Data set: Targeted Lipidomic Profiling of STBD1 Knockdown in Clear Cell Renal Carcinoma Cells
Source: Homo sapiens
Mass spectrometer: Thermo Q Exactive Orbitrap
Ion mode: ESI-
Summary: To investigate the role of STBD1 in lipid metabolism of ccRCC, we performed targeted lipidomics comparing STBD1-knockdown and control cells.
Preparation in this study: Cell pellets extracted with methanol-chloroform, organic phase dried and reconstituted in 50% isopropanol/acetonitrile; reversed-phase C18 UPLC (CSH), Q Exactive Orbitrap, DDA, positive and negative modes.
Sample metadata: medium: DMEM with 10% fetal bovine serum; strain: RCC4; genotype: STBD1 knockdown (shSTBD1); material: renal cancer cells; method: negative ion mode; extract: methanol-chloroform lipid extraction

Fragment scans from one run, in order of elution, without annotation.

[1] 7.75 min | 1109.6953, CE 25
203.1697 (289), 428.7085 (367), 581.6336 (338), 598.0974 (340), 742.8704 (399), 857.4074 (422), 1030.6653 (373), 1063.6785 (999)

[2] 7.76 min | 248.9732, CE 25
112.9845 (14), 248.9732 (999)

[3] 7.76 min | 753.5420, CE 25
78.9576 (175), 96.9679 (28), 152.9950 (469), 241.2171 (999), 288.2928 (360), 377.2097 (678), 395.2208 (235), 424.2845 (103), 442.2961 (47), 666.5099 (655), 753.5377 (203)

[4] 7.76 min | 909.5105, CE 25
102.9555 (61), 137.0156 (29), 281.2486 (999), 337.8779 (32), 773.5347 (388)

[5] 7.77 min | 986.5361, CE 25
112.9842 (999), 125.8685 (79), 283.8172 (77), 385.8521 (94)

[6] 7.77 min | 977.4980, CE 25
83.9887 (60), 102.9554 (85), 112.9841 (151), 281.2484 (999), 285.2325 (73), 405.2535 (78), 477.8317 (72), 773.5331 (530)

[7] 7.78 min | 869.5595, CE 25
76.9983 (134), 112.9842 (898), 167.8600 (139), 215.0147 (119), 241.0119 (207), 303.2328 (335), 403.2606 (307), 580.0775 (243), 580.1761 (429), 582.6849 (118), 736.9595 (120), 869.5580 (999)

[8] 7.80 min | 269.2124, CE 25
117.9137 (82), 269.2123 (999)

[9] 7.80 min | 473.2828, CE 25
83.8961 (64), 300.9721 (65), 335.1951 (61), 370.4363 (65), 473.2826 (999)

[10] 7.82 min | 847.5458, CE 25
196.0899 (121), 241.0107 (257), 281.2478 (195), 283.2430 (144), 288.9073 (149), 309.2803 (999), 319.1030 (145), 327.2332 (502), 442.8941 (138), 847.5394 (890)

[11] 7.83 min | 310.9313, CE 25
98.9170 (86), 146.9605 (119), 149.0962 (263), 154.9240 (84), 174.9556 (999), 185.1599 (85), 222.2842 (76), 292.2351 (92)

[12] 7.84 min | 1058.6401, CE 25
89.0233 (414), 101.0230 (506), 113.0228 (259), 119.0337 (183), 143.0341 (322), 161.0448 (420), 179.0553 (597), 221.0664 (368), 536.5063 (180), 698.5565 (236), 845.5139 (104), 1022.6571 (999), 1022.8635 (135), 1058.6476 (781)

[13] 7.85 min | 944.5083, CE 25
112.9841 (114), 152.9953 (56), 170.2025 (27), 241.2175 (214), 242.9644 (48), 248.3018 (29), 288.2925 (597), 310.9521 (59), 311.0646 (28), 358.2312 (26), 458.0497 (30), 598.9061 (28), 740.5477 (999), 887.0964 (29)

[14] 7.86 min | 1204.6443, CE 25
89.0222 (292), 112.9846 (999), 193.1470 (182), 580.1180 (816), 611.7299 (188), 655.5969 (233), 1022.6517 (616), 1136.1599 (230), 1197.6217 (222)

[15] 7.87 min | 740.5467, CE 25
152.9949 (79), 171.0055 (23), 241.2171 (374), 288.2927 (999), 377.2104 (35), 469.2574 (33), 740.5466 (466)

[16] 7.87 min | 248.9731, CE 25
112.9845 (9), 248.9732 (999)

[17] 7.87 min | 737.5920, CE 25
89.0230 (284), 101.0228 (400), 113.0231 (202), 119.0340 (303), 179.0558 (110), 241.2195 (103), 255.2336 (337), 256.2351 (303), 258.2301 (136), 266.2475 (79), 301.2172 (440), 302.2200 (389), 529.5339 (884), 691.5872 (999)

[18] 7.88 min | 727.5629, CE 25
155.8721 (411), 235.9908 (475), 275.9963 (383), 398.8623 (425), 545.0694 (480), 727.5609 (999)

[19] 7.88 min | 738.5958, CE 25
89.0221 (353), 101.0228 (381), 113.0228 (255), 119.0336 (326), 241.2162 (425), 255.2321 (306), 256.2355 (259), 286.2795 (788), 287.7713 (232), 301.2155 (322), 302.2196 (639), 530.5383 (999), 580.1644 (372), 692.5867 (840)

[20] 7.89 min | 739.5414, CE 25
152.9951 (77), 241.2171 (362), 287.2864 (999), 377.2093 (38), 451.2458 (24), 469.2577 (44), 739.5402 (514)

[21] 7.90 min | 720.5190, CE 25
121.8710 (212), 519.6158 (235), 684.5402 (340), 720.5199 (999)

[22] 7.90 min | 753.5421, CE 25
78.9571 (213), 140.0508 (82), 152.9947 (529), 168.8165 (81), 229.9777 (102), 241.2174 (999), 288.2918 (482), 377.2094 (701), 395.2198 (208), 402.2443 (93), 424.2855 (152), 666.5104 (809), 687.3931 (83), 753.5452 (240)

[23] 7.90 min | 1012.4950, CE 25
95.1020 (49), 112.9847 (249), 152.9956 (55), 230.2318 (69), 241.2171 (148), 288.2928 (397), 305.1683 (53), 310.9526 (153), 383.1887 (52), 455.7367 (53), 527.7640 (63), 740.5469 (999), 808.5397 (59), 957.5953 (50)

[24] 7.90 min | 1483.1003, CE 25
152.9954 (122), 241.2160 (458), 288.2933 (999), 289.2960 (450), 740.5480 (651), 741.5487 (732), 928.1888 (126), 1452.7876 (114)

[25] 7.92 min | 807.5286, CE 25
152.9944 (102), 220.1991 (79), 241.2166 (406), 287.2863 (999), 332.0645 (89), 363.9133 (82), 665.7073 (102), 739.5383 (699)

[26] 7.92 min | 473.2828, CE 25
137.1712 (41), 172.9482 (41), 230.2894 (82), 341.4211 (50), 411.8820 (56), 473.2820 (999)

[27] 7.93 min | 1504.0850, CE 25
97.4776 (648), 152.9959 (112), 161.7595 (112), 166.6556 (102), 209.7697 (116), 241.2172 (366), 288.2933 (999), 460.6715 (136), 541.4936 (120), 740.5496 (716), 746.2483 (117), 1043.2769 (130), 1214.5728 (150)

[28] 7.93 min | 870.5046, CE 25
85.8780 (90), 174.9867 (80), 215.0027 (101), 254.9581 (133), 310.9846 (197), 328.9958 (999), 346.7056 (80), 553.2100 (119)

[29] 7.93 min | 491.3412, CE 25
80.3811 (61), 90.1658 (52), 92.7817 (62), 97.4742 (112), 97.4811 (244), 116.3972 (62), 231.0336 (68), 433.2638 (999)

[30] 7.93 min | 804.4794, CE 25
80.9444 (85), 90.9844 (78), 255.2319 (435), 257.2278 (166), 294.9876 (99), 298.3242 (105), 301.2174 (999), 320.9214 (103), 452.2779 (100), 453.3233 (108), 460.9110 (104), 676.4285 (116), 736.4822 (330)

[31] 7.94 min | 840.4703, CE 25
113.9666 (420), 134.1750 (429), 167.9514 (460), 179.8241 (439), 241.0285 (437), 259.9140 (455), 262.2685 (402), 267.2359 (436), 840.4596 (999)

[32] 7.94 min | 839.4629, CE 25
96.9584 (586), 260.7882 (303), 275.2986 (302), 495.1430 (999), 542.2178 (599), 580.0716 (688), 580.1583 (746), 766.4317 (356)

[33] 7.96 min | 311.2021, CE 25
127.8389 (54), 149.0967 (115), 174.9556 (531), 175.1959 (57), 283.7678 (65), 311.1996 (999)

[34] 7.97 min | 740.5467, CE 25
152.9950 (88), 171.0055 (29), 241.2171 (374), 288.2927 (999), 377.2100 (43), 469.2561 (35), 740.5468 (536)

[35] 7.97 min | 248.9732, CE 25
112.9845 (9), 248.9732 (999)

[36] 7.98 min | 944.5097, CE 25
112.9842 (175), 123.9525 (59), 152.9957 (75), 156.0053 (67), 158.9757 (61), 241.2179 (239), 288.2935 (573), 740.5471 (999), 921.7917 (63)

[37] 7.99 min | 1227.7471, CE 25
101.9316 (405), 128.9744 (433), 221.1539 (999), 793.2153 (572), 915.5961 (899), 969.6002 (642)

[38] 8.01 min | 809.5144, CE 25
89.9480 (50), 152.9951 (79), 223.0018 (67), 241.0115 (242), 241.2167 (101), 242.2210 (73), 255.2330 (362), 283.2646 (77), 288.2924 (238), 289.2962 (186), 391.2269 (139), 553.2776 (127), 741.5480 (350), 809.5192 (999)

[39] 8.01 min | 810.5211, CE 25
152.9951 (143), 206.8759 (62), 241.0123 (304), 255.2329 (247), 256.2359 (92), 281.2489 (62), 288.2932 (103), 289.2982 (82), 392.2269 (73), 580.1872 (86), 716.1338 (69), 717.4557 (67), 742.5511 (177), 810.5219 (999)

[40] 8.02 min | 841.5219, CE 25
193.9329 (39), 196.9311 (34), 204.1234 (38), 281.2486 (999), 447.7328 (35), 773.5347 (410)

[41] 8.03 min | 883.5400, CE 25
112.9844 (999), 180.9723 (68), 281.2493 (25), 440.8772 (20), 599.3171 (41), 687.5455 (96), 747.5099 (22), 774.4109 (26)

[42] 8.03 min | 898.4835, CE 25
112.9844 (194), 257.2260 (124), 281.2484 (531), 301.2175 (999), 392.7483 (106), 459.7588 (95), 606.1583 (93), 724.6258 (96), 762.5082 (725), 840.7550 (103)

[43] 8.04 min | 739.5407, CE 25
152.9946 (92), 168.0428 (176), 177.2035 (79), 179.0093 (83), 241.2173 (357), 279.2309 (101), 287.2869 (999), 509.3355 (87), 687.5456 (854), 689.5509 (365), 727.0169 (98), 739.5398 (595)

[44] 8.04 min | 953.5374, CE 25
112.9844 (879), 129.9748 (117), 231.7882 (113), 241.0126 (278), 305.2492 (248), 542.0310 (124), 689.4613 (129), 885.5506 (999)

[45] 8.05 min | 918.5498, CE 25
111.0934 (76), 111.9312 (59), 112.9843 (999), 413.8134 (62), 580.0302 (79), 580.1771 (98), 760.3843 (60), 907.6906 (75)

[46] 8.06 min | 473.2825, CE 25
84.9063 (31), 164.0620 (34), 229.9190 (37), 344.1841 (34), 408.0831 (43), 473.2823 (999)

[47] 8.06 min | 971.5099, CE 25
115.1445 (76), 220.2580 (80), 241.0114 (185), 255.2329 (132), 281.2481 (175), 453.5544 (87), 835.5352 (999)

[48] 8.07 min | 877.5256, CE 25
139.0960 (31), 146.9600 (237), 174.9554 (999), 205.8350 (33), 205.8679 (32), 281.2483 (104), 282.2520 (70), 455.6793 (37), 741.5499 (58), 751.3427 (38), 817.5571 (51), 827.3474 (39), 875.8096 (43)

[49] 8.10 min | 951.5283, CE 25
112.9844 (999), 180.9723 (62), 248.9604 (75), 641.8582 (20)

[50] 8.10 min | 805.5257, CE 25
89.0128 (30), 102.9555 (999), 194.2436 (30), 520.7877 (32), 687.5418 (143), 766.0012 (36)

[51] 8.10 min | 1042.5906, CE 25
90.8855 (60), 99.0882 (55), 112.9843 (999), 127.8717 (62), 180.9728 (69), 205.1591 (51), 304.8429 (56), 580.0730 (140), 580.1604 (119), 860.6099 (70), 985.0392 (57)

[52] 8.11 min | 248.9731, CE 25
112.9845 (9), 248.9732 (999)

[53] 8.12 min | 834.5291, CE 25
78.9576 (164), 83.0564 (33), 96.9679 (22), 152.9950 (516), 283.2350 (33), 283.2650 (999), 327.2335 (173), 419.2570 (604), 437.2682 (238), 463.2261 (68), 747.4971 (434), 834.5341 (75)

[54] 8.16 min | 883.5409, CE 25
110.0790 (25), 112.9844 (999), 180.9725 (70), 506.3382 (27), 518.9352 (32), 555.2390 (29), 623.6408 (30), 687.5512 (124), 776.1300 (29), 863.2618 (31)

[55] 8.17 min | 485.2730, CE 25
99.9241 (28), 100.9323 (236), 115.9194 (787), 116.9273 (999), 485.2741 (359)

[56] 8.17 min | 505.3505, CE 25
78.8828 (92), 229.9680 (80), 484.8608 (105), 505.3505 (999)

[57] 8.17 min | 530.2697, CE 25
99.9243 (729), 100.9320 (375), 115.9194 (999), 116.9271 (677), 161.8931 (779), 250.0255 (308), 289.2132 (314), 486.2834 (382)

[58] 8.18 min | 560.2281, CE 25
77.9151 (49), 158.8849 (91), 159.8930 (189), 175.8879 (96), 192.0751 (48), 239.1339 (43), 292.8480 (47), 443.2130 (46), 528.2384 (999), 543.6974 (45)

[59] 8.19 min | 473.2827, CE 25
93.4064 (14), 93.7813 (12), 97.4748 (29), 97.4813 (22), 164.4395 (11), 231.4829 (12), 392.2791 (12), 445.3527 (12), 473.2823 (999)

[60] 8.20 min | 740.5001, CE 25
152.9950 (81), 171.0059 (27), 227.2014 (240), 241.2172 (330), 255.2329 (222), 288.2926 (999), 377.2106 (26), 469.2560 (32), 498.3253 (22), 688.5476 (35), 690.5054 (112)

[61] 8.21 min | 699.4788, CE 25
86.7296 (45), 97.4747 (49), 97.4800 (92), 106.7290 (42), 121.7822 (52), 180.2744 (52), 363.5851 (48), 476.9543 (48), 526.5916 (51), 699.4790 (999)

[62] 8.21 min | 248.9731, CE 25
248.9195 (6), 248.9314 (6), 248.9732 (999), 249.0159 (6), 249.0266 (7)

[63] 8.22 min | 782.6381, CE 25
78.9576 (48), 168.0423 (183), 722.6168 (999)

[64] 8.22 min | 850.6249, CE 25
112.9844 (999), 255.2330 (70), 283.2451 (22), 327.2328 (68), 722.6158 (111), 790.5397 (37)

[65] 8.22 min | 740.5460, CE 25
111.8483 (29), 152.9951 (67), 227.2015 (354), 241.2170 (350), 255.2333 (323), 288.2927 (999), 377.2100 (42), 469.2558 (63), 688.8433 (32), 690.5106 (178), 740.5461 (438)

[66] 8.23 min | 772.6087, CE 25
78.9570 (36), 168.0423 (186), 174.8320 (22), 228.0028 (22), 281.2491 (22), 400.3116 (28), 722.6172 (999), 756.5087 (27)

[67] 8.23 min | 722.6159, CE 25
78.9576 (110), 168.0424 (345), 193.0638 (8), 197.9886 (8), 722.6168 (999)

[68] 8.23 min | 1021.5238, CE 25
78.9572 (41), 105.1336 (43), 130.0568 (42), 152.9951 (94), 223.0013 (66), 241.0123 (216), 283.2639 (269), 303.2335 (194), 315.0487 (43), 419.2567 (140), 580.0877 (95), 580.1675 (83), 581.3115 (120), 885.5501 (999)

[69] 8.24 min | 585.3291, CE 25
159.0838 (999)

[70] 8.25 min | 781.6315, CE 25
78.9570 (46), 168.0425 (162), 721.6107 (999)

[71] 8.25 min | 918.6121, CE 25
112.9844 (999), 180.9725 (71), 722.6146 (120), 792.5483 (24)

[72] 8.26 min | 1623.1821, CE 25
91.5786 (114), 97.4793 (113), 241.0112 (185), 265.7791 (88), 283.2636 (183), 303.2317 (229), 419.2556 (139), 580.0816 (157), 580.1584 (160), 630.3159 (88), 742.8290 (88), 885.5488 (999), 943.1174 (90), 1325.9990 (90)

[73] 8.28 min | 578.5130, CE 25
85.0610 (809), 149.9391 (873), 160.8419 (870), 290.1232 (999), 414.4933 (968), 475.2852 (910)

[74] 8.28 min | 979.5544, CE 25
154.1043 (44), 161.9817 (47), 223.0022 (71), 241.0116 (252), 283.2645 (154), 329.2489 (180), 333.7304 (60), 419.2569 (171), 581.3107 (116), 633.2744 (52), 659.8048 (59), 911.5645 (999)

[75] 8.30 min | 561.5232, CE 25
81.6095 (130), 95.5442 (112), 97.4780 (791), 97.4835 (111), 150.9782 (127), 183.3426 (125), 230.5842 (145), 266.2495 (299), 515.5183 (999)

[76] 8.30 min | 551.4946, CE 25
97.4763 (999), 142.0737 (228), 190.6956 (239), 202.8807 (230), 232.3818 (240), 290.4768 (245)

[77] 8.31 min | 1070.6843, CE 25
89.0224 (295), 101.0232 (297), 113.0227 (240), 119.0334 (184), 143.0331 (161), 161.0450 (415), 179.0552 (425), 221.0663 (400), 256.3112 (148), 486.5303 (154), 538.5226 (223), 700.5758 (337), 925.9189 (159), 1024.6713 (999)

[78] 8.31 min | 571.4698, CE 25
79.4078 (610), 97.4781 (999), 106.4420 (651), 122.6611 (621), 192.3829 (534), 267.9421 (594), 300.6493 (745)

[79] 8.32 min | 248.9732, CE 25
112.9843 (6), 248.9732 (999)

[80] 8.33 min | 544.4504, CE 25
97.4750 (999), 97.4818 (788), 144.5867 (285), 180.6815 (351), 194.1334 (298), 375.3760 (312)

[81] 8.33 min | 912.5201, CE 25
112.9844 (999), 152.9949 (35), 174.9555 (45), 180.9726 (52), 223.0016 (24), 241.0119 (118), 283.2643 (76), 284.2678 (38), 329.2483 (50), 330.2515 (36), 419.2594 (29), 582.3110 (21)

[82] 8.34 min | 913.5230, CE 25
112.9844 (999), 113.9875 (66), 174.9551 (28), 180.9731 (39), 241.0123 (39), 284.2681 (37), 488.2143 (28)

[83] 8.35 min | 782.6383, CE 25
78.9576 (48), 168.0423 (189), 722.6170 (999)

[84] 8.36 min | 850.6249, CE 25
107.9713 (38), 112.9844 (999), 152.9958 (54), 255.2332 (192), 281.2496 (56), 283.2409 (60), 327.2340 (148), 341.9316 (41), 345.3504 (39), 372.1817 (42), 411.4110 (41), 722.6164 (118), 782.4916 (220), 790.5441 (88)

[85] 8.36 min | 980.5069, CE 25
97.8585 (24), 104.9199 (22), 112.9844 (999), 129.9758 (25), 174.9559 (53), 180.9730 (62), 248.9612 (74), 290.0818 (23), 451.7382 (24), 454.7876 (23), 825.2021 (26)

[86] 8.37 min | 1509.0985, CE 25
77.9275 (131), 129.9540 (139), 148.1502 (127), 196.5516 (131), 227.2009 (156), 253.2174 (999), 254.2196 (140), 255.2330 (338), 281.2495 (366), 541.5916 (149), 716.5202 (656), 717.5283 (639), 775.8290 (143), 1021.4573 (165)

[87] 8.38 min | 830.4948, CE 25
196.7768 (119), 241.9783 (131), 255.2327 (762), 283.2434 (263), 327.2335 (999), 369.3531 (134), 452.2820 (265), 478.0819 (149), 762.5023 (608), 803.6707 (137)

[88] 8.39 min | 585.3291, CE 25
159.0838 (999), 239.9718 (87), 241.0036 (77), 522.8243 (85)

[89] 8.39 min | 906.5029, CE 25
75.0600 (64), 146.9602 (181), 174.9555 (999), 241.8538 (81), 446.4583 (78)

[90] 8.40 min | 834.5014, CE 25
78.9568 (230), 96.9678 (110), 102.9556 (838), 152.9948 (387), 283.2648 (999), 301.2184 (71), 303.3263 (60), 327.2332 (137), 419.2581 (469), 437.2657 (199), 485.5094 (61), 580.1052 (136), 747.4948 (279), 809.4934 (64)

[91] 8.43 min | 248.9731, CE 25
248.9197 (6), 248.9313 (6), 248.9733 (999), 249.0160 (6), 249.0270 (7)
